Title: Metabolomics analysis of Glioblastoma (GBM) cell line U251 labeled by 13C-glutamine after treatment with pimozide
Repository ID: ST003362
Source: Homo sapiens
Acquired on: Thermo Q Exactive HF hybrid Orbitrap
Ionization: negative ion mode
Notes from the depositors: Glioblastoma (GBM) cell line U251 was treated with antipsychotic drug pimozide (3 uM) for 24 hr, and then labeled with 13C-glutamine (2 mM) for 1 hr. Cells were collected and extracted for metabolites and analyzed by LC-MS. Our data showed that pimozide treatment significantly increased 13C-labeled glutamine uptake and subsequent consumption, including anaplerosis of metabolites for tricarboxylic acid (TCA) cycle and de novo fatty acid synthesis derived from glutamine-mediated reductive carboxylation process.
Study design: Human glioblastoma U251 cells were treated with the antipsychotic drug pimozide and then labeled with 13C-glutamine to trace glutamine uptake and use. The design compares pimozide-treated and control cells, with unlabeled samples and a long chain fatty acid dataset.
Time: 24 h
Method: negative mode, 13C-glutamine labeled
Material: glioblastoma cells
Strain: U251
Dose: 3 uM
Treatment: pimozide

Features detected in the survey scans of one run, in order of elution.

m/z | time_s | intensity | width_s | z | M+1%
574.566 | 63 | 9.6e5 | 1 | - | -
274.792 | 63 | 9.1e5 | 2 | - | -
346.727 | 63 | 8.9e5 | 2 | - | -
440.679 | 63 | 8.9e5 | 2 | - | -
404.686 | 63 | 8.7e5 | 2 | - | -
233.968 | 63 | 8.7e5 | 2 | - | -
564.584 | 63 | 7.6e5 | 1 | - | -
580.558 | 63 | 7.6e5 | 1 | - | -
243.923 | 63 | 7.2e5 | 1 | - | -
156.878 | 63 | 6.7e5 | 2 | - | -
292.827 | 63 | 5.5e5 | 3 | - | -
594.535 | 63 | 5.3e5 | 1 | - | -
459.839 | 63 | 5.2e5 | 2 | - | -
456.654 | 63 | 4.9e5 | 1 | - | -
275.951 | 63 | 4.9e5 | 2 | - | -
620.547 | 63 | 4.7e5 | 1 | - | -
634.524 | 63 | 4.7e5 | 1 | - | -
390.709 | 63 | 4.6e5 | 1 | - | -
274.839 | 63 | 4.6e5 | 1 | - | -
573.761 | 63 | 4.2e5 | 1 | - | -
556.597 | 63 | 4.1e5 | 1 | - | -
409.841 | 63 | 4.1e5 | 1 | - | -
416.665 | 63 | 3.7e5 | 1 | - | -
617.742 | 63 | 3.6e5 | 1 | - | -
523.800 | 63 | 3.1e5 | 1 | - | -
514.612 | 63 | 3.1e5 | 1 | - | -
406.684 | 63 | 2.8e5 | 2 | - | -
467.801 | 63 | 2.4e5 | 1 | - | -
536.577 | 63 | 1.9e5 | 1 | - | -
619.740 | 63 | 1.8e5 | 1 | - | -
499.827 | 63 | 1.6e6 | 2 | - | -
446.670 | 63 | 1.6e6 | 2 | - | -
578.562 | 63 | 1.4e6 | 1 | - | -
443.864 | 63 | 1.3e6 | 2 | - | -
382.721 | 63 | 1.2e6 | 2 | - | -
520.603 | 63 | 1.2e6 | 1 | - | -
462.644 | 63 | 1.2e6 | 2 | - | -
501.823 | 63 | 1.1e6 | 2 | - | -
559.783 | 63 | 8.5e5 | 2 | - | -
517.797 | 63 | 8.1e5 | 2 | - | -
506.626 | 63 | 8.0e5 | 1 | - | -
170.833 | 63 | 7.6e5 | 2 | - | -
557.786 | 63 | 7.0e5 | 2 | - | -
448.668 | 63 | 6.1e5 | 2 | - | -
445.860 | 63 | 6.0e5 | 1 | - | -
302.746 | 63 | 5.6e5 | 2 | - | -
522.600 | 63 | 5.5e5 | 1 | - | -
358.707 | 63 | 5.3e5 | 1 | - | -
455.845 | 63 | 5.0e5 | 2 | - | -
575.756 | 63 | 5.0e5 | 1 | - | -
405.886 | 63 | 4.8e5 | 1 | - | -
172.831 | 63 | 4.8e5 | 1 | - | -
418.662 | 63 | 4.7e5 | 1 | - | -
476.621 | 63 | 4.3e5 | 1 | - | -
360.704 | 63 | 4.2e5 | 1 | - | -
534.579 | 63 | 4.1e5 | 1 | - | -
615.747 | 63 | 3.5e5 | 1 | - | -
572.570 | 63 | 3.0e5 | 1 | - | -
506.669 | 63 | 2.2e5 | 1 | - | -
504.672 | 63 | 2.0e5 | 1 | - | -
515.801 | 63 | 8.5e5 | 2 | - | -
168.836 | 63 | 4.9e5 | 1 | - | -
513.804 | 63 | 4.5e5 | 2 | - | -
465.842 | 63 | 4.5e5 | 1 | - | -
298.751 | 63 | 3.8e5 | 2 | - | -
532.582 | 63 | 2.0e5 | 1 | - | -
467.839 | 63 | 1.9e5 | 1 | - | -
194.002 | 63 | 5.3e5 | 1 | - | -
187.861 | 63 | 4.1e5 | 1 | - | -
407.884 | 63 | 4.1e5 | 2 | - | -
357.839 | 63 | 3.9e5 | 1 | - | -
264.992 | 63 | 1.9e5 | 2 | - | -
327.944 | 64 | 1.5e6 | 9 | - | -
209.081 | 64 | 1.5e6 | 2 | - | -
388.759 | 64 | 1.0e6 | 2 | - | -
457.843 | 64 | 9.1e5 | 2 | - | -
497.829 | 64 | 7.6e5 | 2 | - | -
283.965 | 64 | 6.1e5 | 2 | - | -
503.821 | 64 | 5.1e5 | 2 | - | -
404.734 | 64 | 4.5e5 | 1 | - | -
555.788 | 64 | 4.3e5 | 2 | - | -
344.778 | 64 | 4.0e5 | 2 | - | -
203.021 | 64 | 4.0e5 | 2 | - | -
382.956 | 64 | 3.6e5 | 1 | - | -
330.801 | 64 | 1.7e6 | 4 | - | -
181.966 | 64 | 1.5e6 | 4 | - | -
328.804 | 64 | 1.2e6 | 4 | - | -
439.871 | 64 | 1.1e6 | 2 | - | -
281.970 | 64 | 1.0e6 | 2 | - | -
341.925 | 64 | 9.9e5 | 2 | - | -
339.928 | 64 | 9.4e5 | 2 | - | -
422.850 | 64 | 8.8e5 | 1 | - | -
332.798 | 64 | 8.7e5 | 3 | - | -
152.083 | 64 | 8.3e5 | 2 | - | -
407.990 | 64 | 8.0e5 | 2 | - | -
352.028 | 64 | 6.8e5 | 3 | - | -
224.011 | 64 | 6.6e5 | 2 | - | -
390.757 | 64 | 6.5e5 | 2 | - | -
131.083 | 64 | 6.3e5 | 1 | - | -
346.775 | 64 | 6.0e5 | 2 | - | -
386.762 | 64 | 6.0e5 | 2 | - | -
424.848 | 64 | 5.8e5 | 1 | - | -
462.837 | 64 | 5.8e5 | 1 | - | -
148.072 | 64 | 5.7e5 | 1 | - | -
524.790 | 64 | 5.7e5 | 1 | - | -
207.034 | 64 | 5.4e5 | 3 | - | -
384.954 | 64 | 5.1e5 | 2 | - | -
465.948 | 64 | 4.5e5 | 1 | - | -
467.945 | 64 | 4.4e5 | 2 | - | -
324.998 | 64 | 4.0e5 | 1 | - | -
299.880 | 64 | 2.6e5 | 2 | - | -
404.879 | 64 | 1.5e6 | 3 | - | -
408.873 | 64 | 9.2e5 | 3 | - | -
464.835 | 64 | 9.1e5 | 1 | - | -
401.858 | 64 | 8.0e5 | 1 | - | -
466.831 | 64 | 5.8e5 | 1 | - | -
522.791 | 64 | 5.2e5 | 1 | - | -
343.922 | 64 | 4.3e5 | 1 | - | -
326.995 | 64 | 2.8e5 | 1 | - | -
538.765 | 64 | 2.4e5 | 1 | - | -
323.146 | 64 | 1.8e5 | 1 | - | -
519.987 | 64 | 4.9e5 | 1 | - | -
445.908 | 64 | 2.6e5 | 3 | - | -
299.919 | 64 | 8.8e5 | 3 | - | -
240.958 | 64 | 7.5e5 | 1 | - | -
214.049 | 64 | 7.2e5 | 3 | - | -
364.892 | 64 | 7.2e5 | 2 | - | -
385.956 | 64 | 5.3e5 | 1 | - | -
183.963 | 64 | 4.8e5 | 3 | - | -
480.808 | 64 | 4.5e5 | 2 | - | -
346.113 | 64 | 2.5e5 | 1 | - | -
399.051 | 64 | 2.5e5 | 1 | - | -
235.942 | 64 | 2.1e5 | 2 | - | -
306.932 | 64 | 1.5e6 | 4 | - | -
261.963 | 64 | 1.4e6 | 5 | - | -
408.920 | 64 | 1.1e6 | 5 | - | -
326.935 | 64 | 1.0e6 | 3 | - | -
292.956 | 64 | 8.9e5 | 4 | - | -
343.901 | 64 | 8.9e5 | 3 | - | -
362.894 | 64 | 8.1e5 | 3 | - | -
350.914 | 64 | 7.8e5 | 2 | - | -
484.994 | 64 | 7.6e5 | 2 | - | -
420.852 | 64 | 7.3e5 | 1 | - | -
324.130 | 64 | 7.0e5 | 1 | - | -
404.071 | 64 | 6.5e5 | 1 | - | -
409.986 | 64 | 6.5e5 | 1 | - | -
410.918 | 64 | 6.1e5 | 4 | - | -
168.043 | 64 | 5.9e5 | 2 | - | -
345.945 | 64 | 5.9e5 | 5 | - | -
399.861 | 64 | 5.4e5 | 1 | - | -
301.916 | 64 | 5.3e5 | 1 | - | -
521.984 | 64 | 5.2e5 | 1 | - | -
319.922 | 64 | 4.8e5 | 2 | - | -
298.059 | 64 | 4.3e5 | 2 | - | -
287.939 | 64 | 4.1e5 | 4 | - | -
130.042 | 64 | 2.6e5 | 4 | - | -
468.876 | 64 | 2.5e5 | 6 | - | -
276.024 | 64 | 2.4e5 | 2 | - | -
542.952 | 64 | 2.3e5 | 1 | - | -
105.085 | 64 | 1.8e5 | 2 | - | -
248.974 | 64 | 1.3e6 | 4 | - | -
241.960 | 64 | 1.2e6 | 4 | - | -
218.034 | 64 | 1.1e6 | 4 | - | -
219.046 | 64 | 1.0e6 | 3 | - | -
219.978 | 64 | 9.3e5 | 4 | - | -
263.960 | 64 | 9.1e5 | 4 | - | -
324.938 | 64 | 9.0e5 | 2 | - | -
341.903 | 64 | 8.2e5 | 4 | - | -
189.989 | 64 | 7.6e5 | 4 | - | -
286.954 | 64 | 6.9e5 | 1 | - | -
206.011 | 64 | 6.7e5 | 4 | - | -
282.954 | 64 | 5.3e5 | 1 | - | -
466.124 | 64 | 2.4e5 | 2 | - | -
297.883 | 64 | 2.3e5 | 3 | - | -
321.918 | 64 | 2.3e5 | 3 | - | -
191.985 | 64 | 2.2e5 | 4 | - | -
104.063 | 65 | 5.0e5 | 4 | - | -
243.957 | 65 | 2.9e5 | 4 | - | -
417.834 | 65 | 2.6e5 | 2 | - | -
221.975 | 65 | 2.4e5 | 5 | - | -
264.973 | 65 | 2.3e5 | 1 | - | -
403.856 | 65 | 2.1e5 | 1 | - | -
236.040 | 65 | 1.8e5 | 2 | - | -
440.048 | 65 | 1.8e5 | 1 | - | -
134.037 | 65 | 7.3e5 | 3 | - | -
327.996 | 65 | 2.8e5 | 2 | - | -
363.070 | 65 | 2.5e5 | 4 | - | -
294.069 | 65 | 1.3e6 | 3 | - | -
242.080 | 65 | 1.3e6 | 3 | - | -
303.002 | 65 | 7.7e5 | 2 | - | -
270.037 | 65 | 6.8e5 | 3 | - | -
403.903 | 65 | 4.1e5 | 3 | - | -
332.845 | 65 | 2.1e5 | 2 | - | -
308.930 | 65 | 2.0e5 | 2 | - | -
248.863 | 65 | 6.0e5 | 4 | - | -
138.971 | 65 | 4.9e5 | 1 | - | -
355.065 | 65 | 4.4e5 | 3 | - | -
344.778 | 65 | 2.6e5 | 1 | - | -
154.028 | 65 | 7.8e5 | 4 | - | -
250.860 | 65 | 7.5e5 | 1 | - | -
170.902 | 65 | 5.0e5 | 2 | - | -
350.031 | 66 | 9.3e5 | 3 | - | -
328.980 | 66 | 7.8e5 | 2 | - | -
269.014 | 66 | 5.2e5 | 2 | - | -
280.141 | 66 | 2.3e5 | 2 | - | -
297.107 | 66 | 1.0e6 | 4 | 1 | 14
405.055 | 66 | 7.3e5 | 4 | - | -
277.051 | 66 | 6.7e5 | 3 | - | -
171.007 | 66 | 4.2e5 | 2 | - | -
463.012 | 66 | 2.3e5 | 2 | - | -
359.875 | 66 | 1.8e5 | 1 | - | -
132.049 | 66 | 8.4e5 | 4 | - | -
284.950 | 66 | 6.0e5 | 2 | - | -
231.998 | 66 | 4.3e5 | 3 | - | -
94.981 | 66 | 2.4e5 | 3 | - | -
213.081 | 66 | 2.3e5 | 2 | - | -
168.028 | 66 | 1.7e6 | 5 | - | -
369.078 | 66 | 1.6e6 | 4 | - | -
350.962 | 66 | 1.5e6 | 6 | - | -
152.060 | 66 | 1.4e6 | 5 | - | -
230.000 | 66 | 7.9e5 | 5 | - | -
352.959 | 66 | 6.1e5 | 3 | - | -
386.938 | 66 | 5.6e5 | 2 | - | -
408.165 | 66 | 4.4e5 | 3 | - | -
358.052 | 66 | 2.5e5 | 2 | - | -
383.073 | 66 | 2.5e5 | 3 | - | -
366.936 | 66 | 2.4e5 | 3 | - | -
385.052 | 66 | 2.3e5 | 1 | - | -
264.973 | 66 | 2.3e5 | 2 | - | -
359.044 | 66 | 2.2e5 | 3 | - | -
181.072 | 66 | 2.1e5 | 1 | - | -
364.061 | 66 | 1.3e6 | 4 | - | -
287.986 | 66 | 8.5e5 | 4 | - | -
189.035 | 66 | 8.1e5 | 2 | - | -
315.081 | 66 | 7.2e5 | 2 | - | -
400.038 | 66 | 6.2e5 | 2 | - | -
337.063 | 66 | 6.1e5 | 1 | - | -
427.037 | 66 | 5.6e5 | 3 | - | -
388.936 | 66 | 4.6e5 | 3 | - | -
191.011 | 66 | 4.3e5 | 2 | - | -
176.043 | 66 | 2.6e5 | 3 | - | -
287.959 | 66 | 2.2e5 | 2 | - | -
296.999 | 66 | 2.1e5 | 1 | - | -
82.972 | 66 | 1.4e6 | 10 | - | -
422.020 | 66 | 4.7e5 | 3 | - | -
340.912 | 66 | 2.2e5 | 1 | - | -
171.039 | 66 | 1.9e5 | 5 | - | -
249.039 | 66 | 1.6e6 | 4 | - | -
266.005 | 66 | 1.5e6 | 4 | - | -
120.012 | 66 | 9.8e5 | 3 | - | -
152.068 | 66 | 7.5e5 | 5 | - | -
323.107 | 66 | 7.3e5 | 2 | - | -
103.059 | 66 | 5.2e5 | 2 | - | -
324.111 | 66 | 4.2e5 | 2 | - | -
442.039 | 67 | 9.5e5 | 3 | - | -
499.997 | 67 | 3.8e5 | 3 | - | -
467.056 | 67 | 2.5e5 | 3 | - | -
278.932 | 67 | 2.1e5 | 2 | - | -
227.994 | 67 | 1.9e5 | 3 | - | -
342.909 | 67 | 1.8e5 | 3 | - | -
253.010 | 67 | 1.1e6 | 5 | - | -
240.958 | 67 | 7.6e5 | 2 | - | -
244.022 | 67 | 6.2e5 | 3 | - | -
401.045 | 67 | 6.0e5 | 1 | - | -
345.090 | 67 | 5.6e5 | 1 | - | -
479.979 | 67 | 5.2e5 | 1 | - | -
437.023 | 67 | 4.5e5 | 3 | - | -
523.977 | 67 | 2.4e5 | 2 | - | -
356.876 | 67 | 2.3e5 | 1 | - | -
200.015 | 67 | 2.1e5 | 3 | - | -
120.981 | 67 | 2.4e5 | 2 | - | -
235.942 | 67 | 2.1e5 | 2 | - | -
501.005 | 67 | 2.4e5 | 2 | - | -
289.969 | 67 | 1.7e6 | 7 | - | -
269.984 | 67 | 1.4e6 | 6 | - | -
291.966 | 67 | 6.9e5 | 4 | - | -
174.088 | 67 | 4.9e5 | 2 | - | -
486.993 | 67 | 4.2e5 | 1 | - | -
131.083 | 67 | 4.1e5 | 2 | - | -
310.968 | 67 | 2.2e5 | 1 | - | -
466.017 | 67 | 2.0e5 | 1 | - | -
268.991 | 67 | 1.9e5 | 2 | - | -
228.861 | 67 | 1.8e5 | 1 | - | -
212.023 | 68 | 1.6e6 | 3 | - | -
329.987 | 68 | 1.5e6 | 6 | - | -
379.063 | 68 | 1.2e6 | 4 | - | -
192.018 | 68 | 1.1e6 | 6 | - | -
503.958 | 68 | 1.1e6 | 5 | - | -
406.062 | 68 | 1.0e6 | 4 | - | -
464.021 | 68 | 8.3e5 | 3 | - | -
443.046 | 68 | 7.9e5 | 4 | - | -
192.988 | 68 | 5.3e5 | 2 | - | -
561.917 | 68 | 4.7e5 | 4 | - | -
444.037 | 68 | 4.5e5 | 2 | - | -
269.039 | 68 | 4.0e5 | 1 | - | -
286.995 | 68 | 3.9e5 | 4 | - | -
390.980 | 68 | 2.0e5 | 4 | - | -
272.000 | 68 | 1.9e5 | 4 | - | -
308.005 | 68 | 7.1e5 | 5 | - | -
387.947 | 68 | 6.2e5 | 5 | - | -
421.064 | 68 | 5.3e5 | 4 | - | -
351.969 | 68 | 4.4e5 | 2 | - | -
466.879 | 68 | 4.0e5 | 5 | - | -
298.917 | 68 | 2.6e5 | 2 | - | -
501.995 | 68 | 2.2e5 | 1 | - | -
329.940 | 68 | 2.0e5 | 3 | - | -
409.928 | 68 | 1.8e5 | 4 | - | -
447.902 | 68 | 1.8e5 | 1 | - | -
136.863 | 68 | 1.7e6 | 1 | - | -
276.935 | 68 | 4.9e5 | 2 | - | -
220.798 | 68 | 4.8e5 | 1 | - | -
222.842 | 68 | 2.3e5 | 4 | - | -
125.873 | 68 | 1.8e5 | 1 | - | -
218.801 | 68 | 3.5e5 | 1 | - | -
283.961 | 68 | 2.1e5 | 1 | - | -
224.934 | 68 | 2.2e5 | 1 | - | -
172.831 | 68 | 2.0e5 | 1 | - | -
138.970 | 68 | 1.8e5 | 2 | - | -
445.905 | 68 | 3.9e5 | 2 | - | -
228.813 | 68 | 1.9e5 | 1 | - | -
203.067 | 69 | 3.3e5 | 1 | - | -
198.918 | 69 | 3.1e5 | 4 | - | -
622.992 | 69 | 1.1e6 | 3 | - | -
206.968 | 69 | 3.5e5 | 3 | - | -
602.011 | 69 | 3.1e5 | 1 | - | -
120.981 | 69 | 3.0e5 | 2 | - | -
338.712 | 69 | 1.8e5 | 2 | - | -
176.936 | 69 | 6.4e5 | 8 | - | -
349.924 | 69 | 6.2e5 | 4 | - | -
138.915 | 69 | 5.7e5 | 1 | - | -
228.860 | 69 | 1.8e5 | 7 | - | -
259.059 | 70 | 3.3e5 | 3 | - | -
501.005 | 70 | 1.9e5 | 2 | - | -
305.942 | 70 | 1.8e5 | 2 | - | -
247.057 | 70 | 9.6e5 | 5 | - | -
385.901 | 70 | 8.9e5 | 7 | - | -
257.062 | 70 | 6.6e5 | 4 | - | -
407.883 | 70 | 4.6e5 | 4 | - | -
387.898 | 70 | 4.4e5 | 1 | - | -
368.054 | 70 | 3.6e5 | 1 | - | -
229.046 | 70 | 3.2e5 | 2 | - | -
447.901 | 70 | 2.8e5 | 2 | - | -
299.921 | 70 | 1.9e5 | 1 | - | -
136.918 | 70 | 1.3e6 | 11 | - | -
347.927 | 70 | 8.1e5 | 5 | - | -
274.839 | 70 | 5.9e5 | 2 | - | -
504.943 | 70 | 4.7e5 | 4 | - | -
296.999 | 70 | 4.3e5 | 1 | - | -
196.075 | 70 | 3.2e5 | 1 | - | -
702.947 | 70 | 4.5e5 | 1 | - | -
156.878 | 70 | 1.8e5 | 7 | - | -
405.886 | 70 | 3.6e5 | 5 | - | -
213.079 | 70 | 2.9e5 | 2 | - | -
465.842 | 70 | 2.7e5 | 5 | - | -
601.008 | 70 | 1.5e6 | 4 | - | -
568.057 | 70 | 5.3e5 | 2 | - | -
605.010 | 70 | 2.9e5 | 1 | - | -
482.961 | 71 | 9.1e5 | 6 | - | -
424.016 | 71 | 3.3e5 | 3 | - | -
165.034 | 71 | 3.3e5 | 1 | - | -
706.991 | 71 | 3.0e5 | 2 | - | -
344.778 | 71 | 2.9e5 | 4 | - | -
336.715 | 71 | 1.8e5 | 6 | - | -
388.712 | 71 | 3.9e5 | 4 | - | -
292.827 | 71 | 3.0e5 | 1 | - | -
334.842 | 71 | 2.9e5 | 5 | - | -
133.014 | 71 | 2.8e5 | 4 | - | -
424.977 | 72 | 2.5e5 | 3 | - | -
328.804 | 72 | 1.0e6 | 9 | - | -
377.085 | 72 | 9.7e5 | 4 | - | -
216.928 | 72 | 8.2e5 | 9 | - | -
344.075 | 72 | 7.7e5 | 4 | - | -
386.715 | 72 | 7.1e5 | 6 | - | -
330.753 | 72 | 6.8e5 | 7 | - | -
247.040 | 72 | 4.0e5 | 3 | - | -
175.072 | 72 | 3.9e5 | 3 | - | -
215.009 | 72 | 3.2e5 | 1 | - | -
100.961 | 72 | 3.0e5 | 1 | - | -
152.986 | 72 | 2.9e5 | 1 | - | -
404.733 | 72 | 2.9e5 | 2 | - | -
379.084 | 72 | 2.9e5 | 3 | - | -
260.088 | 72 | 2.6e5 | 3 | - | -
704.945 | 72 | 2.6e5 | 3 | - | -
159.845 | 72 | 2.6e5 | 5 | - | -
352.783 | 72 | 1.8e5 | 4 | - | -
402.010 | 72 | 1.1e6 | 4 | - | -
366.057 | 72 | 9.9e5 | 6 | - | -
504.629 | 72 | 3.0e5 | 1 | - | -
268.086 | 72 | 2.8e5 | 1 | - | -
274.887 | 72 | 5.9e5 | 9 | - | -
176.057 | 72 | 4.1e5 | 2 | - | -
191.020 | 72 | 4.9e5 | 4 | - | -
459.968 | 72 | 3.5e5 | 1 | - | -
216.881 | 72 | 4.1e5 | 5 | - | -
226.949 | 72 | 3.7e5 | 3 | - | -
218.801 | 73 | 2.7e5 | 5 | - | -
328.756 | 73 | 1.4e6 | 8 | - | -
342.733 | 73 | 5.7e5 | 4 | - | -
163.024 | 73 | 3.7e5 | 2 | - | -
502.632 | 73 | 3.4e5 | 1 | - | -
